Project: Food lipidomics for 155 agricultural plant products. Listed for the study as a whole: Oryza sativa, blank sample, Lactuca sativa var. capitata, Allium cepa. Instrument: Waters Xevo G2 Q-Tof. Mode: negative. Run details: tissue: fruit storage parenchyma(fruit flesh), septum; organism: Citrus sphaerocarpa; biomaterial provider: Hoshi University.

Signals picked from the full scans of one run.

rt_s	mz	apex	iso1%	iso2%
163	142.8854	2.7e2	-	-
163	334.8954	1.8e2	-	-
164	115.0017	4.1e2	-	-
165	671.4748	5.8e2	-	-
166	167.9525	2.6e2	-	-
166	195.9481	2.1e2	-	-
166	109.0404	5.9e2	-	-
166	193.0220	4.6e2	-	-
167	436.9691	4.9e2	-	-
167	139.9573	4.7e2	-	-
167	142.8812	3.8e2	-	-
167	112.0112	3.0e2	-	-
167	199.9422	2.4e2	-	-
167	144.8830	2.3e2	-	-
168	279.9084	3.9e2	-	-
168	449.9601	2.3e2	-	-
168	285.9456	2.0e2	-	-
169	389.9522	4.0e2	-	-
169	332.9485	2.4e2	-	-
170	420.9934	2.8e2	-	-
170	99.9272	1.9e2	-	-
170	185.9528	1.5e2	-	-
170	460.9493	1.3e2	-	-
170	115.0039	5.2e2	-	-
170	318.7133	2.1e2	-	-
170	199.9462	1.9e2	-	-
171	129.0192	3.5e2	-	-
171	438.9681	2.9e2	-	-
171	107.0298	2.0e2	-	-
171	195.9469	1.9e2	-	-
171	155.9533	1.8e2	-	-
172	299.1984	1.2e2	-	-
172	324.7158	3.1e2	-	-
172	182.8342	1.2e2	-	-
173	695.4587	3.4e2	-	-
173	448.9706	3.1e2	-	-
173	696.4735	2.4e2	-	-
173	390.9565	1.9e2	-	-
173	331.9435	1.9e2	-	-
173	142.8865	1.7e2	-	-
173	130.0403	1.4e2	-	-
174	693.4573	4.1e2	-	-
174	436.9652	3.5e2	-	-
174	318.7265	1.5e2	-	-
174	257.9460	1.6e2	-	-
174	332.9596	1.3e2	-	-
175	99.9244	2.2e2	-	-
176	144.8776	2.2e2	-	-
176	460.9520	2.0e2	-	-
176	155.9496	1.8e2	-	-
176	227.9392	1.3e2	-	-
177	193.0215	1.4e2	-	-
177	195.9434	1.2e2	-	-
177	400.8966	1.1e2	-	-
177	273.9431	3.1e2	-	-
177	279.9101	2.6e2	-	-
177	200.8635	1.6e2	-	-
177	162.8927	1.6e2	-	-
177	146.0363	3.3e2	-	-
177	669.4507	2.5e2	-	-
178	320.7165	5.0e2	-	-
178	137.0072	1.6e2	-	-
178	129.0164	2.3e2	-	-
178	353.8955	1.3e2	-	-
180	257.9846	1.7e2	-	-
180	405.0264	5.9e2	-	-
180	420.9967	2.0e2	-	-
181	193.0247	2.2e2	-	-
181	694.4530	1.8e2	-	-
181	341.8978	1.4e2	-	-
181	332.8926	1.8e2	-	-
182	144.8845	1.7e2	-	-
182	129.0194	5.7e2	-	-
182	696.4695	3.2e2	-	-
182	144.9229	1.7e2	-	-
182	142.8826	2.2e2	-	-
182	182.8390	1.1e2	-	-
183	448.9671	2.7e2	-	-
183	297.9746	1.4e2	-	-
184	115.0041	5.2e2	-	-
184	139.9631	4.5e2	-	-
184	279.9063	1.8e2	-	-
184	310.9705	1.4e2	-	-
184	285.9460	2.4e2	-	-
184	142.8854	1.7e2	-	-
184	438.9630	1.2e2	-	-
185	173.0021	3.1e2	-	-
185	318.7178	1.4e2	-	-
185	199.9394	1.2e2	-	-
185	137.0097	2.2e2	-	-
186	389.9588	4.3e2	-	-
186	669.4555	3.8e2	-	-
186	107.0264	1.2e2	-	-
186	435.9622	4.4e2	-	-
186	139.9547	3.1e2	-	-
187	141.9380	1.8e2	-	-
187	144.8803	1.8e2	-	-
188	322.7168	3.8e2	-	-
188	217.0187	1.2e2	-	-
188	457.9366	3.0e2	-	-
189	173.0091	5.3e2	-	-
189	697.4850	2.2e2	-	-
189	546.9178	1.7e2	-	-
189	123.0536	1.6e2	-	-
189	155.9530	2.8e2	-	-
189	159.9798	1.5e2	-	-
190	610.3875	2.8e2	-	-
190	101.9368	1.6e2	-	-
190	885.4744	2.7e2	-	-
190	285.9410	2.5e2	-	-
191	184.9559	4.0e2	-	-
191	448.9673	2.3e2	-	-
192	611.3943	3.3e2	-	-
192	488.8743	1.2e2	-	-
192	702.8774	1.8e2	-	-
193	1149.6337	2.5e2	-	-
193	139.9578	4.2e2	-	-
193	279.9165	2.0e2	-	-
193	332.8907	1.4e2	-	-
193	136.0509	1.4e2	-	-
193	137.0078	1.4e2	-	-
193	115.0012	3.4e2	-	-
193	140.9606	1.9e2	-	-
193	448.9612	1.8e2	-	-
194	193.0256	2.9e2	-	-
194	694.4565	2.6e2	-	-
195	405.0317	5.9e2	-	-
195	167.9532	3.1e2	-	-
195	144.9250	2.3e2	-	-
195	123.0590	1.8e2	-	-
196	696.4764	3.6e2	-	-
196	146.8782	9.9e1	-	-
198	320.7147	5.6e2	-	-
198	112.0118	4.2e2	-	-
198	736.4946	2.3e2	-	-
199	109.0403	5.6e2	-	-
199	830.4881	5.0e2	-	-
199	427.0113	1.5e2	-	-
199	385.3351	5.2e2	-	-
199	672.4616	5.1e2	-	-
199	435.9616	3.2e2	-	-
199	123.0553	1.1e2	-	-
200	457.9459	4.2e2	-	-
200	769.4295	2.2e2	-	-
200	324.7085	2.0e2	-	-
200	389.9522	2.2e2	-	-
200	634.4296	1.4e2	-	-
201	674.4736	2.8e2	-	-
201	694.4586	2.6e2	-	-
202	669.4468	4.8e2	59	-
202	257.9824	1.1e2	-	-
203	142.8832	2.3e2	-	-
203	159.9776	1.7e2	-	-
203	1197.8767	5.9e2	77	-
203	651.4411	2.7e2	-	-
204	817.4910	5.4e2	-	-
204	660.4529	3.4e2	-	-
204	322.7123	2.8e2	-	-
204	691.4327	2.7e2	-	-
204	575.4258	2.3e2	-	-
204	318.7173	1.4e2	-	-
205	621.6407	2.6e2	-	-
205	839.4949	2.3e2	-	-
205	1247.9184	2.2e2	-	-
205	791.4266	1.9e2	-	-
205	155.9535	3.4e2	-	-
205	673.4040	2.6e2	-	-
206	829.4988	2.0e2	-	-
207	805.4732	4.3e2	77	-
207	435.9506	1.9e2	-	-
207	843.5067	3.5e2	-	-
207	184.9471	1.9e2	-	-
207	457.9369	1.2e2	-	-
208	129.0179	3.2e2	-	-
209	447.9649	3.8e2	-	-
209	144.8838	3.1e2	-	-
209	139.9655	1.4e2	-	-
209	669.4400	5.3e2	-	-
209	320.7197	2.2e2	-	-
210	728.5317	1.9e2	-	-
210	698.4873	1.2e2	-	-
211	657.2875	1.8e2	-	-
211	998.5670	5.8e2	-	-
211	1096.5497	2.0e2	-	-
211	692.4280	1.6e2	-	-
211	935.5750	5.7e2	50	-
211	696.4776	5.2e2	-	-
211	656.2926	2.4e2	-	-
211	122.0346	2.0e2	-	-
212	1077.4517	2.9e2	-	-
212	389.9555	2.1e2	-	-
212	773.5215	1.8e2	-	-
213	1023.5279	2.8e2	-	-
213	106.0411	1.5e2	-	-
213	193.0195	1.4e2	-	-
213	136.0532	1.2e2	-	-
213	710.5279	5.1e2	-	-
213	1045.5260	2.9e2	-	-
213	899.4949	2.6e2	-	-
213	112.0135	2.6e2	-	-
